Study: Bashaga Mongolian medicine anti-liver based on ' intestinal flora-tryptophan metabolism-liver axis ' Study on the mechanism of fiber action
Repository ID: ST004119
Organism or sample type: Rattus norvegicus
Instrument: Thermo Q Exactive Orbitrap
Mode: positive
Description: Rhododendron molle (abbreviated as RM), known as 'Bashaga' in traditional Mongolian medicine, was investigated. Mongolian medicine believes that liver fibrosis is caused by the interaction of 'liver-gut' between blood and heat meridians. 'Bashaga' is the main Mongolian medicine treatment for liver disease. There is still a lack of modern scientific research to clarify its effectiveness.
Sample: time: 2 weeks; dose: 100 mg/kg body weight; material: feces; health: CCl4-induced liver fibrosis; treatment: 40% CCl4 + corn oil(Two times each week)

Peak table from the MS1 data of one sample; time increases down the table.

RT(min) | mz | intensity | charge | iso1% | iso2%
3.47 | 253.1799 | 1.1e6 | - | - | -
3.47 | 156.9909 | 1.0e6 | - | - | -
3.47 | 637.2868 | 8.5e5 | - | - | -
3.47 | 229.1435 | 7.8e5 | - | - | -
3.47 | 466.2912 | 7.4e5 | - | - | -
3.47 | 269.1377 | 7.1e5 | - | - | -
3.47 | 402.2638 | 7.1e5 | - | - | -
3.47 | 222.0762 | 6.5e5 | - | - | -
3.47 | 100.5105 | 5.6e5 | - | - | -
3.47 | 199.9880 | 5.0e5 | - | - | -
3.47 | 111.5223 | 4.8e5 | - | - | -
3.47 | 176.0707 | 4.1e5 | - | - | -
3.47 | 125.0600 | 3.7e5 | - | - | -
3.47 | 282.1336 | 3.7e5 | - | - | -
3.50 | 181.1224 | 2.0e6 | - | - | -
3.50 | 267.1206 | 1.9e6 | - | - | -
3.50 | 177.1276 | 1.3e6 | - | - | -
3.50 | 245.1385 | 7.3e5 | - | - | -
3.50 | 197.0810 | 6.7e5 | - | - | -
3.50 | 475.3385 | 6.4e5 | - | - | -
3.50 | 107.0860 | 3.4e5 | - | - | -
3.54 | 437.1705 | 2.4e6 | - | - | -
3.54 | 679.5115 | 2.3e6 | 1 | 44 | -
3.54 | 118.0655 | 1.8e6 | - | - | -
3.54 | 251.1642 | 1.4e6 | - | - | -
3.54 | 269.1747 | 1.2e6 | - | - | -
3.54 | 462.2885 | 1.1e6 | - | - | -
3.54 | 484.3028 | 9.9e5 | - | - | -
3.54 | 144.1748 | 9.1e5 | - | - | -
3.54 | 149.0963 | 8.5e5 | - | - | -
3.54 | 250.1803 | 7.6e5 | - | - | -
3.54 | 385.2208 | 6.7e5 | - | - | -
3.54 | 417.1551 | 6.4e5 | - | - | -
3.54 | 149.1327 | 6.4e5 | - | - | -
3.54 | 150.0585 | 6.1e5 | - | - | -
3.54 | 405.2251 | 5.0e5 | - | - | -
3.54 | 311.1602 | 4.7e5 | - | - | -
3.54 | 353.2072 | 3.9e5 | - | - | -
3.54 | 105.0704 | 3.4e5 | - | - | -
3.54 | 459.3434 | 3.3e5 | - | - | -
